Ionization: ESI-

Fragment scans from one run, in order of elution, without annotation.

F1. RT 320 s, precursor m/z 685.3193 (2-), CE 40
(96.008, 44)
(110.024, 35)
(113.071, 56)
(114.054, 18)
(116.071, 45)
(117.066, 15)
(124.039, 24)
(127.051, 25)
(128.035, 37)
(129.104, 20)
(130.086, 41)
(153.030, 31)
(166.087, 40)
(170.094, 15)
(181.132, 16)
(183.114, 43)
(183.152, 59)
(203.085, 21)
(219.063, 17)
(227.101, 40)
(227.143, 168)
(252.079, 17)
(262.117, 16)
(305.467, 88)
(324.130, 45)
(439.291, 19)
(571.241, 17)
(577.200, 63)
(595.227, 31)
(617.275, 32)
(641.325, 29)
(663.307, 16)
(667.276, 63)
(670.313, 27)
(676.313, 107)
(685.325, 999)

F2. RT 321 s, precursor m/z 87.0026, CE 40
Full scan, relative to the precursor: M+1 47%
(87.002, 999)

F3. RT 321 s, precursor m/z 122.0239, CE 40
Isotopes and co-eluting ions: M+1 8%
(78.034, 97)
(94.029, 587)
(122.025, 999)

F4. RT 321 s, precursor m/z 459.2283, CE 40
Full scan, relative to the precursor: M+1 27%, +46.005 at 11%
(87.054, 45)
(116.071, 71)
(127.050, 101)
(128.035, 102)
(129.103, 78)
(130.087, 100)
(183.149, 60)
(206.957, 47)
(227.140, 174)
(459.226, 999)

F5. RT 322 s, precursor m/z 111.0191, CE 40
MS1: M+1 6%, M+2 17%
(67.018, 49)
(111.020, 999)

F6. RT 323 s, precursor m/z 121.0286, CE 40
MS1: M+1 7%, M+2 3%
(92.025, 8)
(121.028, 999)

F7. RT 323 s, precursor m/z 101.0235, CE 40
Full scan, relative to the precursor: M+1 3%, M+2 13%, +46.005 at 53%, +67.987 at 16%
(59.013, 514)
(70.046, 83)
(73.028, 999)
(101.023, 572)

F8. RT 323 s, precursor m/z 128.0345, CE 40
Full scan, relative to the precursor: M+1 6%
(82.028, 24)
(128.034, 999)

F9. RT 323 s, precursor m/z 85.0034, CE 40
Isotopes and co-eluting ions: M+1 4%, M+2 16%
(57.992, 52)
(85.003, 999)

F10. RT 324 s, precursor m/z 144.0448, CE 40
(100.076, 25)
(140.922, 17)
(144.044, 999)

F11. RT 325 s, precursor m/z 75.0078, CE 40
(72.992, 40)
(75.008, 999)

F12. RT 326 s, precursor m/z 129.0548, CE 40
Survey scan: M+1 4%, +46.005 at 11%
(73.028, 203)
(85.028, 477)
(129.056, 999)

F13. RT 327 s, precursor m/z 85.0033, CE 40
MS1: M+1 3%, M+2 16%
(57.992, 52)
(85.003, 999)

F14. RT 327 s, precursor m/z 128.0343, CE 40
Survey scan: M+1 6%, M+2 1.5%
(82.029, 25)
(128.034, 999)

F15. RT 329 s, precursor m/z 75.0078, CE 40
(72.992, 51)
(75.008, 999)

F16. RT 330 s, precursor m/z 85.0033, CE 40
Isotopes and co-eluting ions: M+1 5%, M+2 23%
(57.992, 54)
(85.003, 999)

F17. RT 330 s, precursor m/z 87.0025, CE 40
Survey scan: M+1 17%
(87.002, 999)

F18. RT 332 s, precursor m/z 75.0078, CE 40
(72.992, 45)
(75.008, 999)

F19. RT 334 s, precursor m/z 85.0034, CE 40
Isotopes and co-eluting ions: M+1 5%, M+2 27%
(57.992, 50)
(85.003, 999)

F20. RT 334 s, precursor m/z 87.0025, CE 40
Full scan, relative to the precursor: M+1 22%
(87.002, 999)
(87.027, 6)

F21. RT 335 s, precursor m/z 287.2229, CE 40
(65.002, 103)
(83.013, 58)
(107.013, 165)
(125.023, 72)
(135.044, 999)
(151.002, 957)
(287.222, 973)

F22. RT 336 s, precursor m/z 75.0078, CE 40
(72.992, 47)
(75.008, 999)

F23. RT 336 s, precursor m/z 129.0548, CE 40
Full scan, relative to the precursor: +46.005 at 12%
(85.029, 819)
(129.057, 999)

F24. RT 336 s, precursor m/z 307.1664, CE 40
(66.034, 166)
(79.956, 123)
(94.029, 767)
(96.959, 97)
(116.070, 178)
(130.086, 143)
(191.060, 92)
(204.068, 77)
(205.076, 720)
(227.068, 41)
(227.110, 140)
(233.071, 999)
(263.082, 823)
(307.166, 887)

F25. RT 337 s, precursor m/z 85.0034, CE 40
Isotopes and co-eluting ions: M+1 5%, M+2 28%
(57.992, 55)
(85.003, 999)

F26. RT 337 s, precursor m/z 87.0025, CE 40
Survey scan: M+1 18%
(86.977, 6)
(87.002, 999)
(87.028, 7)

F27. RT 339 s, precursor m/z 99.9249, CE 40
(99.925, 999)

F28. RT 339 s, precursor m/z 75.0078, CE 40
(72.992, 49)
(75.008, 999)

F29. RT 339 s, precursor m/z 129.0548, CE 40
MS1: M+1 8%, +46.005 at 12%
(69.082, 182)
(85.028, 851)
(99.924, 374)
(129.057, 999)

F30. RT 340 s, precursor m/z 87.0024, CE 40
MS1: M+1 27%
(87.002, 999)

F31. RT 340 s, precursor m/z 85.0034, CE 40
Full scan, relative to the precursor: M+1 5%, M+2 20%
(57.992, 57)
(85.003, 999)

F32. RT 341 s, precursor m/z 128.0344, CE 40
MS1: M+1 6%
(82.029, 19)
(128.034, 999)

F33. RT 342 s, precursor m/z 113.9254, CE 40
(97.930, 213)
(113.925, 999)

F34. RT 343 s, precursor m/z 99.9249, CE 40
(99.925, 999)
(99.949, 7)
(99.955, 6)

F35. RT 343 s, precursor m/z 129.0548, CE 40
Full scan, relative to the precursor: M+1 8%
(84.938, 990)
(85.028, 531)
(99.924, 853)
(101.024, 231)
(129.056, 999)

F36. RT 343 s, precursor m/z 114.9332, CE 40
(97.930, 186)
(114.933, 999)

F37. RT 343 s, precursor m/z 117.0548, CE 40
(73.028, 74)
(99.925, 999)
(100.925, 139)

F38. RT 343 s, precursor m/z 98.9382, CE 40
(50.003, 40)
(71.013, 17)
(78.965, 63)
(98.938, 999)

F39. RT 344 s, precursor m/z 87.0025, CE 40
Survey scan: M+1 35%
(86.977, 5)
(87.002, 999)
(87.027, 7)

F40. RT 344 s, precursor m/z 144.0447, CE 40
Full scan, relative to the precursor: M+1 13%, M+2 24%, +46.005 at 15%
(79.956, 11)
(99.925, 10)
(100.076, 19)
(110.030, 8)
(144.044, 999)
